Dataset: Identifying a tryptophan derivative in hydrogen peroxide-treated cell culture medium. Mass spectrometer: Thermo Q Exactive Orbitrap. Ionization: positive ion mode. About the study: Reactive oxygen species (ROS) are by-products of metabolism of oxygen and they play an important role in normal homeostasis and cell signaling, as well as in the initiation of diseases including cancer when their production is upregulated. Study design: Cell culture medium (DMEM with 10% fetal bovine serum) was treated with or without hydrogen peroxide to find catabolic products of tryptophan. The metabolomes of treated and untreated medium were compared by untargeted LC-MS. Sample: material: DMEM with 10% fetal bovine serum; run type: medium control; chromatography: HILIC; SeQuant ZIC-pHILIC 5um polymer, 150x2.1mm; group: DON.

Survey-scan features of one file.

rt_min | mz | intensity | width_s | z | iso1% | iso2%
11.00 | 118.066 | 6.9e4 | 14 | - | - | -
11.00 | 132.065 | 4.8e4 | 8 | - | - | -
11.00 | 148.060 | 4.4e4 | 9 | - | - | -
11.00 | 202.070 | 4.1e4 | 11 | - | - | -
11.00 | 163.081 | 4.1e4 | 6 | - | - | -
11.00 | 118.050 | 4.1e4 | 16 | - | - | -
11.00 | 82.053 | 4.0e4 | 8 | - | - | -
11.00 | 200.139 | 3.9e4 | 12 | - | - | -
11.00 | 265.007 | 3.8e4 | 7 | - | - | -
11.00 | 164.123 | 3.7e4 | 6 | - | - | -
11.00 | 174.902 | 3.7e4 | 6 | - | - | -
11.00 | 128.071 | 3.7e4 | 11 | - | - | -
11.00 | 147.783 | 3.6e4 | 6 | - | - | -
11.03 | 290.083 | 4.8e5 | 10 | 1 | 9 | -
11.03 | 89.068 | 3.9e5 | 12 | - | - | -
11.03 | 272.109 | 3.6e5 | 9 | - | - | -
11.03 | 307.025 | 2.8e5 | 22 | - | - | -
11.03 | 281.029 | 2.1e5 | 14 | - | - | -
11.03 | 220.081 | 1.7e5 | 12 | - | - | -
11.03 | 102.072 | 1.7e5 | 14 | - | - | -
11.03 | 111.056 | 1.5e5 | 21 | - | - | -
11.03 | 117.082 | 1.3e5 | 12 | - | - | -
11.03 | 112.087 | 1.3e5 | 14 | - | - | -
11.03 | 269.099 | 1.1e5 | 12 | - | - | -
11.03 | 184.045 | 1.1e5 | 13 | - | - | -
11.03 | 111.069 | 8.1e4 | 10 | - | - | -
11.03 | 209.077 | 7.9e4 | 15 | - | - | -
11.03 | 181.028 | 7.2e4 | 14 | - | - | -
11.03 | 88.059 | 6.2e4 | 24 | - | - | -
11.03 | 291.080 | 5.4e4 | 12 | - | - | -
11.03 | 419.079 | 5.2e4 | 11 | - | - | -
11.03 | 203.040 | 5.2e4 | 14 | - | - | -
11.03 | 143.019 | 4.8e4 | 10 | - | - | -
11.03 | 176.091 | 4.6e4 | 16 | - | - | -
11.03 | 383.102 | 4.6e4 | 10 | - | - | -
11.03 | 400.243 | 4.2e4 | 14 | - | - | -
11.03 | 469.078 | 4.1e4 | 12 | - | - | -
11.03 | 437.053 | 4.0e4 | 9 | - | - | -
11.03 | 241.027 | 4.0e4 | 11 | - | - | -
11.05 | 167.092 | 2.3e5 | 12 | - | - | -
